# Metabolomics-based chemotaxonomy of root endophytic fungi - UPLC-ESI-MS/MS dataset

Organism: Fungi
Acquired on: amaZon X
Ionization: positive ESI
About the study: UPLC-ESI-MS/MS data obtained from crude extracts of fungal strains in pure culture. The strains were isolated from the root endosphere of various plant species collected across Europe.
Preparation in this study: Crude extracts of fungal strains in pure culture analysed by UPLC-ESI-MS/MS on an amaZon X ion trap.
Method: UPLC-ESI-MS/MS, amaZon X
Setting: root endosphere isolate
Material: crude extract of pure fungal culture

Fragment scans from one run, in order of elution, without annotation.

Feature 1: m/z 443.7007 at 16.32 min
peak 261.0805 I=100
peak 427.3060 I=52
peak 308.8034 I=15
peak 385.2746 I=12
peak 397.2041 I=11
peak 424.3741 I=11
peak 300.1703 I=10
peak 425.1778 I=10
peak 399.2715 I=10
peak 271.1189 I=9
peak 333.1833 I=8
peak 305.0551 I=8
peak 173.0812 I=8
peak 393.3275 I=7
peak 315.1080 I=7
peak 368.1780 I=7
peak 345.0771 I=7
peak 386.1917 I=7

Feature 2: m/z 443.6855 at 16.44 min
peak 261.0866 I=100
peak 426.4297 I=27
peak 399.2522 I=22
peak 427.2642 I=22
peak 424.3955 I=14
peak 409.3455 I=13
peak 398.1965 I=13
peak 385.2429 I=11
peak 262.0797 I=11
peak 308.8953 I=11
peak 288.1917 I=10
peak 344.2343 I=10
peak 293.1793 I=10
peak 286.0844 I=10
peak 426.0967 I=9
peak 425.3444 I=9
peak 374.0560 I=9
peak 304.1621 I=9

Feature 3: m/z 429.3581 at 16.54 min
peak 311.2660 I=100
peak 261.0810 I=90
peak 410.3460 I=60
peak 409.3821 I=53
peak 342.2052 I=41
peak 383.2206 I=37
peak 309.1775 I=26
peak 411.2419 I=25
peak 301.0543 I=24
peak 165.0430 I=24
peak 393.2599 I=20
peak 226.8700 I=20
peak 309.3447 I=19
peak 362.7459 I=19
peak 387.3904 I=18
peak 371.1397 I=18
peak 367.2969 I=17
peak 350.3343 I=16

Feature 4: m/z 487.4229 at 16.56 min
peak 305.1115 I=100
peak 441.2729 I=37
peak 471.3480 I=28
peak 306.0659 I=26
peak 467.2794 I=12
peak 295.2188 I=10
peak 485.3868 I=10
peak 431.3633 I=10
peak 470.4037 I=10
peak 359.2228 I=9
peak 388.4056 I=8
peak 469.3070 I=8
peak 428.1467 I=7
peak 376.1360 I=7
peak 430.2404 I=7
peak 333.0652 I=7
peak 440.3503 I=7
peak 377.1837 I=7

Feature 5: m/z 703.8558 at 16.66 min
peak 569.3665 I=100
peak 419.1456 I=87
peak 570.3940 I=28
peak 262.9831 I=14
peak 420.0536 I=10
peak 421.1324 I=7
peak 435.3667 I=7
peak 284.9550 I=6
peak 264.9905 I=5
peak 629.4907 I=5
peak 430.0385 I=5
peak 450.2119 I=4
peak 403.1157 I=4
peak 350.0845 I=4
peak 285.1331 I=4
peak 667.3992 I=4
peak 589.1782 I=4
peak 635.3561 I=3

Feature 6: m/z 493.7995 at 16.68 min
peak 381.2630 I=100
peak 382.2479 I=13
peak 269.0659 I=12
peak 383.1581 I=3
peak 474.4588 I=3
peak 400.3038 I=3
peak 363.1567 I=3
peak 261.2403 I=3
peak 447.1341 I=3
peak 271.1466 I=2
peak 253.2559 I=2
peak 424.3820 I=2
peak 475.3996 I=2
peak 477.1106 I=2
peak 188.1467 I=2
peak 210.0846 I=2
peak 308.7426 I=2

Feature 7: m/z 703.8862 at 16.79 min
peak 569.3041 I=100
peak 419.1133 I=77
peak 569.4678 I=36
peak 570.4120 I=24
peak 430.8026 I=21
peak 685.4888 I=20
peak 435.2719 I=15
peak 566.6393 I=14
peak 419.2708 I=13
peak 420.0491 I=13
peak 671.3847 I=11
peak 417.2603 I=11
peak 350.0143 I=11
peak 634.6101 I=11
peak 649.7098 I=11
peak 642.5844 I=11
peak 263.1210 I=11
peak 532.2255 I=10

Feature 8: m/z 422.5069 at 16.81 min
peak 336.2429 I=100
peak 337.2331 I=35
peak 134.1122 I=33
peak 350.2788 I=11
peak 148.0834 I=11
peak 296.2225 I=11
peak 195.0574 I=10
peak 351.3045 I=9
peak 322.2056 I=8
peak 338.2311 I=7
peak 377.1462 I=7
peak 323.3013 I=4
peak 239.1326 I=3
peak 135.1173 I=3
peak 378.2507 I=3
peak 120.0826 I=2
peak 162.1096 I=2
peak 392.1808 I=2

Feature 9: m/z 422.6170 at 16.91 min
peak 336.2411 I=100
peak 337.2887 I=33
peak 134.0779 I=25
peak 148.0718 I=16
peak 350.2612 I=16
peak 322.2366 I=12
peak 195.0744 I=12
peak 351.2503 I=8
peak 296.2048 I=5
peak 323.2432 I=5
peak 338.1783 I=5
peak 377.2649 I=4
peak 378.2425 I=3

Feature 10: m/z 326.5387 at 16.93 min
peak 186.2136 I=100
peak 187.1876 I=11
peak 269.0699 I=3
peak 158.8711 I=3
peak 184.1929 I=2
peak 189.1156 I=2

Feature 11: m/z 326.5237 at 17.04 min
peak 186.2080 I=100
peak 187.2334 I=10
peak 184.1785 I=6
peak 246.0531 I=3
peak 269.0906 I=3
peak 225.1255 I=2
peak 233.8432 I=2
peak 282.2850 I=2
peak 129.0843 I=2

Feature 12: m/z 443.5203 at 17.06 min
peak 261.0846 I=100
peak 425.2162 I=19
peak 426.3162 I=17
peak 262.1359 I=14
peak 343.1926 I=12
peak 231.0893 I=10
peak 423.3884 I=10
peak 313.2739 I=10
peak 424.2603 I=9
peak 348.2611 I=9
peak 356.2200 I=9
peak 315.1313 I=8
peak 294.1468 I=8
peak 350.3427 I=8
peak 385.3980 I=7
peak 330.0591 I=7
peak 187.1709 I=7
peak 308.8580 I=7

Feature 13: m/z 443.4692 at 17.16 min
peak 261.0975 I=100
peak 425.2794 I=38
peak 423.3517 I=17
peak 306.7930 I=17
peak 315.1334 I=16
peak 262.0621 I=15
peak 357.2812 I=15
peak 385.2249 I=14
peak 308.8100 I=13
peak 302.0114 I=13
peak 392.2393 I=12
peak 426.2989 I=12
peak 328.1329 I=12
peak 400.2760 I=11
peak 399.2392 I=10
peak 441.3291 I=9
peak 383.2296 I=9
peak 299.1720 I=9

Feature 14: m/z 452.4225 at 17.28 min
peak 312.3547 I=100
peak 239.0376 I=78
peak 322.2202 I=71
peak 316.2451 I=56
peak 190.1419 I=44
peak 379.2771 I=43
peak 435.3349 I=39
peak 191.1545 I=36
peak 134.1555 I=31
peak 436.2367 I=30
peak 407.2835 I=30
peak 306.1813 I=28
peak 248.2531 I=25
peak 246.2276 I=22
peak 317.3400 I=21
peak 135.0797 I=20
peak 384.3485 I=19
peak 313.3152 I=19

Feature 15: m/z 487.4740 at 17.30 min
peak 305.1242 I=100
peak 470.4660 I=14
peak 471.3223 I=13
peak 429.1672 I=12
peak 306.1616 I=11
peak 287.1836 I=10
peak 469.2499 I=10
peak 441.2557 I=10
peak 468.3597 I=9
peak 439.2433 I=8
peak 442.2964 I=8
peak 359.3430 I=8
peak 273.1994 I=7
peak 231.1181 I=7
peak 485.3791 I=7
peak 469.4275 I=7
peak 443.2532 I=7
peak 277.0796 I=7

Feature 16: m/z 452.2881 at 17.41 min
peak 322.2189 I=100
peak 312.3346 I=49
peak 239.1050 I=48
peak 190.1511 I=39
peak 450.3937 I=31
peak 134.1306 I=30
peak 306.2025 I=29
peak 378.2412 I=20
peak 323.2098 I=18
peak 435.3300 I=18
peak 210.1352 I=17
peak 316.2878 I=16
peak 394.2260 I=12
peak 407.2047 I=12
peak 379.2933 I=11
peak 191.1258 I=10
peak 311.2053 I=9
peak 410.3974 I=9

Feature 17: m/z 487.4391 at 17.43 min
peak 305.1241 I=100
peak 471.2409 I=19
peak 468.2018 I=15
peak 485.3643 I=13
peak 441.1490 I=10
peak 457.2903 I=9
peak 444.2839 I=9
peak 441.3910 I=9
peak 149.1470 I=8
peak 387.3167 I=7
peak 189.1874 I=7
peak 337.1212 I=7
peak 203.0308 I=7
peak 347.1469 I=7
peak 460.1118 I=7
peak 420.7746 I=6
peak 467.3133 I=6
peak 356.1976 I=6

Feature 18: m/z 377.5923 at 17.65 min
peak 293.1905 I=100
peak 251.1387 I=39
peak 253.1801 I=26
peak 307.1927 I=22
peak 294.2112 I=19
peak 283.1864 I=16
peak 252.1635 I=13
peak 227.1595 I=12
peak 183.0768 I=12
peak 269.2125 I=12
peak 297.2315 I=12
peak 237.1456 I=11
peak 213.1236 I=9
peak 211.0938 I=7
peak 197.1422 I=7
peak 279.1922 I=7
peak 209.1297 I=6
peak 335.1911 I=6

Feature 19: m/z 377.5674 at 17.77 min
peak 293.1720 I=100
peak 251.0968 I=34
peak 294.1475 I=25
peak 253.1401 I=22
peak 307.1987 I=21
peak 283.2355 I=16
peak 269.1766 I=14
peak 297.2540 I=14
peak 252.1318 I=13
peak 197.1095 I=11
peak 321.2023 I=10
peak 335.2810 I=10
peak 311.1548 I=9
peak 199.1031 I=9
peak 254.1737 I=9
peak 195.0569 I=9
peak 279.1531 I=8
peak 237.1692 I=8

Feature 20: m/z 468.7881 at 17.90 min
peak 339.1486 I=100
peak 337.1054 I=84
peak 299.2062 I=58
peak 328.2035 I=51
peak 335.1263 I=44
peak 412.2396 I=38
peak 327.2043 I=35
peak 392.2301 I=33
peak 338.1472 I=31
peak 384.1700 I=31
peak 385.1970 I=30
peak 413.2091 I=29
peak 419.2061 I=27
peak 355.1590 I=26
peak 433.2392 I=26
peak 412.7104 I=25
peak 418.2156 I=25
peak 434.2351 I=25

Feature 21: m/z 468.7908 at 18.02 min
peak 339.1659 I=100
peak 337.1284 I=94
peak 299.2344 I=93
peak 327.2142 I=55
peak 377.2025 I=46
peak 433.2735 I=44
peak 335.0963 I=42
peak 419.2032 I=41
peak 338.2143 I=36
peak 412.1819 I=32
peak 399.1988 I=29
peak 384.2198 I=28
peak 386.2065 I=28
peak 398.1699 I=27
peak 412.7662 I=26
peak 427.2278 I=26
peak 420.3148 I=25
peak 317.2754 I=25

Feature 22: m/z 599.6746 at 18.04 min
peak 580.4968 I=100
peak 581.5397 I=58
peak 562.5520 I=23
peak 471.3039 I=9
peak 543.4764 I=9
peak 577.7394 I=8
peak 342.2836 I=7
peak 597.3022 I=7
peak 456.2727 I=7
peak 589.6780 I=7
peak 590.7589 I=7
peak 583.2564 I=7
peak 582.6665 I=6
peak 392.0843 I=6
peak 582.3018 I=6
peak 536.5219 I=5
peak 524.5480 I=5
peak 189.0581 I=5

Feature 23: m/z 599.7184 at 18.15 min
peak 580.5663 I=100
peak 581.5160 I=37
peak 562.5187 I=13
peak 582.5121 I=9
peak 563.4055 I=6
peak 545.4806 I=5
peak 543.4641 I=5
peak 590.1602 I=5
peak 529.3673 I=5
peak 577.9971 I=4
peak 319.3089 I=4
peak 263.2770 I=4
peak 575.5295 I=4
peak 317.1415 I=4
peak 564.4863 I=3
peak 371.1704 I=3
peak 574.5298 I=3
peak 589.1006 I=3

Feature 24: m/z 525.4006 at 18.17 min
peak 327.1472 I=100
peak 501.5103 I=76
peak 506.9058 I=68
peak 509.2483 I=64
peak 500.8895 I=52
peak 502.5035 I=51
peak 506.1790 I=44
peak 501.9754 I=43
peak 395.9852 I=41
peak 284.2923 I=41
peak 505.3362 I=37
peak 503.7938 I=36
peak 484.1130 I=35
peak 367.3321 I=35
peak 497.5538 I=33
peak 369.7879 I=32
peak 508.4402 I=32
peak 503.0779 I=30

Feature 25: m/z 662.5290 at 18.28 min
peak 551.2852 I=100
peak 549.2806 I=74
peak 607.3297 I=74
peak 336.1397 I=59
peak 495.2446 I=48
peak 449.2544 I=25
peak 550.2533 I=21
peak 218.1254 I=15
peak 337.1495 I=11
peak 644.4943 I=11
peak 354.0938 I=10
peak 639.7843 I=9
peak 608.3357 I=7
peak 642.8505 I=7
peak 620.1426 I=6
peak 644.9888 I=5
peak 615.5258 I=5
peak 552.2690 I=5

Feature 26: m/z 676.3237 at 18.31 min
peak 563.2703 I=100
peak 336.1053 I=90
peak 350.1624 I=59
peak 463.2652 I=32
peak 549.2117 I=31
peak 576.4961 I=28
peak 658.3946 I=27
peak 337.1342 I=27
peak 232.1064 I=25
peak 577.5184 I=21
peak 657.5396 I=20
peak 657.1400 I=17
peak 652.9739 I=16
peak 564.2153 I=13
peak 631.4013 I=12
peak 354.0660 I=12
peak 664.6482 I=12
peak 640.5190 I=11

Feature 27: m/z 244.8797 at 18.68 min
peak 172.9902 I=100
peak 217.1014 I=25
peak 120.0668 I=22
peak 215.0387 I=14
peak 226.1776 I=12
peak 219.9676 I=8
peak 170.9374 I=7
peak 187.0623 I=6
peak 201.9791 I=6
peak 228.9966 I=6
peak 135.0672 I=6
peak 171.1199 I=5
peak 199.9203 I=4
peak 224.9359 I=4
peak 176.9284 I=4
peak 233.9597 I=3
peak 169.9308 I=3
peak 211.0666 I=3

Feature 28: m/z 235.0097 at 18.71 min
peak 217.0061 I=100
peak 189.1163 I=81
peak 191.9713 I=72
peak 191.0058 I=47
peak 214.8971 I=45
peak 173.0710 I=31
peak 192.9787 I=31
peak 175.1459 I=30
peak 163.0723 I=28
peak 215.7970 I=25
peak 209.8774 I=21
peak 218.9975 I=19
peak 159.1976 I=18
peak 206.9918 I=17
peak 204.9633 I=17
peak 151.0845 I=17
peak 193.8535 I=16
peak 131.1089 I=15

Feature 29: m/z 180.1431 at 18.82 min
peak 159.8853 I=100
peak 160.9462 I=16
peak 160.0387 I=11
peak 177.9356 I=11
peak 148.0433 I=8
peak 150.1155 I=7
peak 106.0474 I=5
peak 158.9769 I=4
peak 153.0411 I=4
peak 138.1151 I=3

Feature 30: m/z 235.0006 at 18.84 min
peak 216.9958 I=100
peak 191.0291 I=64
peak 193.0303 I=49
peak 189.1407 I=45
peak 191.9777 I=39
peak 163.1489 I=34
peak 232.8670 I=31
peak 213.9595 I=25
peak 173.0450 I=24
peak 175.0708 I=24
peak 217.9977 I=23
peak 215.7790 I=23
peak 209.8807 I=18
peak 202.9279 I=17
peak 216.2678 I=15
peak 176.9827 I=11
peak 231.9313 I=10

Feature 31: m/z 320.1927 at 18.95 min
peak 290.0837 I=100
peak 161.9627 I=21
peak 191.9807 I=19
peak 295.7755 I=16
peak 297.8248 I=16
peak 292.8255 I=13
peak 190.0232 I=11
peak 288.0973 I=10
peak 301.0024 I=10
peak 300.2806 I=10
peak 244.1413 I=8
peak 299.3352 I=8
peak 293.9196 I=8
peak 298.3612 I=7
peak 273.9586 I=6
peak 291.8364 I=6
peak 303.1429 I=6
peak 296.9627 I=6

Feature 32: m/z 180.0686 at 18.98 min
peak 159.9056 I=100
peak 160.9299 I=18
peak 158.8563 I=5
peak 177.9343 I=5
peak 137.8969 I=4
peak 164.9279 I=3
peak 162.0210 I=3
peak 153.0844 I=2
peak 120.8648 I=2

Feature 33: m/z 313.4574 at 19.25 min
peak 109.0183 I=100
peak 123.1307 I=75
peak 103.0687 I=72
peak 257.0833 I=60
peak 257.2648 I=59
peak 125.0510 I=50
peak 111.0227 I=45
peak 138.1135 I=43
peak 165.0530 I=43
peak 292.1162 I=34
peak 294.3659 I=34
peak 278.2849 I=31
peak 311.8062 I=31
peak 293.7919 I=30
peak 221.0842 I=30
peak 113.1154 I=30
peak 295.0753 I=28
peak 239.2886 I=28

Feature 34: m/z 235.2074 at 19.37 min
peak 189.0571 I=100
peak 217.0363 I=69
peak 191.1858 I=37
peak 173.0531 I=29
peak 192.0225 I=23
peak 163.1513 I=18
peak 161.0506 I=16
peak 193.0614 I=15
peak 219.9929 I=12
peak 158.9949 I=11
peak 177.0171 I=11
peak 207.0692 I=11
peak 213.8095 I=9
peak 157.0522 I=7
peak 158.0446 I=6
peak 176.0047 I=6
peak 205.0112 I=5
peak 135.1154 I=5

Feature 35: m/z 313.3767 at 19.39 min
peak 109.0813 I=100
peak 123.1108 I=33
peak 239.1020 I=33
peak 296.2351 I=32
peak 204.2101 I=28
peak 243.1234 I=26
peak 213.9281 I=25
peak 283.7917 I=23
peak 272.8041 I=23
peak 216.2406 I=21
peak 137.0919 I=21
peak 268.2256 I=20
peak 125.0695 I=19
peak 257.1735 I=19
peak 307.1832 I=18
peak 268.9885 I=18
peak 295.2668 I=16
peak 159.1156 I=16
